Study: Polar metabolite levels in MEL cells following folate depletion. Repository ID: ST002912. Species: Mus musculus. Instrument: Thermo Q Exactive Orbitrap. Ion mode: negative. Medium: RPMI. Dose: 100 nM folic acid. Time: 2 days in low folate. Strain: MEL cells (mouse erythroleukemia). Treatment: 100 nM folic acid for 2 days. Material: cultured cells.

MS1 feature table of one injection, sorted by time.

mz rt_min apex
254.016 11.62 5.2e4
288.132 11.62 4.3e4
142.999 11.62 4.3e4
233.155 11.62 4.1e4
257.968 11.62 3.6e4
281.016 11.62 3.0e4
118.999 11.66 3.1e5
278.999 11.66 1.4e5
171.067 11.66 9.9e4
149.010 11.66 9.0e4
258.922 11.66 6.2e4
169.099 11.66 5.7e4
206.031 11.66 5.3e4
292.462 11.66 4.3e4
295.032 11.66 4.0e4
72.970 11.66 3.9e4
235.047 11.66 3.5e4
503.930 11.68 5.3e4
487.953 11.70 4.6e5
252.478 11.70 2.8e5
521.941 11.70 1.4e5
244.471 11.70 1.2e5
356.977 11.70 1.1e5
253.003 11.70 9.1e4
487.966 11.70 8.7e4
338.068 11.70 7.7e4
321.056 11.70 6.6e4
431.101 11.70 6.5e4
251.462 11.70 6.3e4
393.050 11.70 5.3e4
256.978 11.70 5.3e4
239.141 11.70 4.8e4
643.121 11.70 4.7e4
407.987 11.70 4.5e4
525.913 11.70 4.3e4
509.934 11.70 4.2e4
382.067 11.70 4.2e4
468.960 11.70 3.9e4
110.036 11.70 3.7e4
252.925 11.70 3.2e4
276.933 11.70 3.1e4
277.145 11.70 3.0e4
501.218 11.72 4.8e4
359.044 11.74 1.1e5
132.868 11.74 9.1e4
288.085 11.74 7.0e4
518.087 11.74 5.9e4
258.949 11.74 5.5e4
175.036 11.74 5.2e4
137.941 11.74 4.9e4
309.173 11.74 3.7e4
211.098 11.74 3.1e4
78.959 11.78 5.5e5
390.983 11.78 3.4e5
351.059 11.78 2.9e5
306.051 11.78 1.4e5
389.986 11.78 8.9e4
762.102 11.78 6.7e4
300.049 11.78 3.6e4
315.002 11.78 3.6e4
158.010 11.78 3.2e4
187.025 11.81 2.9e5
143.035 11.81 1.2e5
175.018 11.81 8.8e4
226.997 11.81 7.6e4
212.836 11.81 6.8e4
441.182 11.81 5.2e4
193.024 11.81 5.2e4
182.965 11.81 4.4e4
129.039 11.81 4.0e4
173.083 11.81 3.3e4
405.074 11.85 2.0e5
380.545 11.85 1.7e5
274.058 11.85 1.4e5
338.006 11.85 1.1e5
314.008 11.85 8.4e4
156.067 11.85 5.3e4
203.044 11.85 5.2e4
203.057 11.85 5.2e4
238.021 11.85 4.4e4
197.959 11.85 4.1e4
315.010 11.85 3.8e4
278.003 11.85 3.7e4
130.015 11.85 3.6e4
155.072 11.85 3.4e4
203.835 11.85 3.1e4
117.056 11.85 3.1e4
236.024 11.89 3.9e5
633.131 11.89 3.7e5
306.068 11.89 3.2e5
308.073 11.89 3.1e5
225.538 11.89 3.0e5
226.943 11.89 1.5e5
649.096 11.89 1.1e5
655.113 11.89 8.8e4
148.965 11.89 8.5e4
124.041 11.89 7.6e4
170.978 11.89 6.6e4
308.575 11.89 5.0e4
709.126 11.89 3.9e4
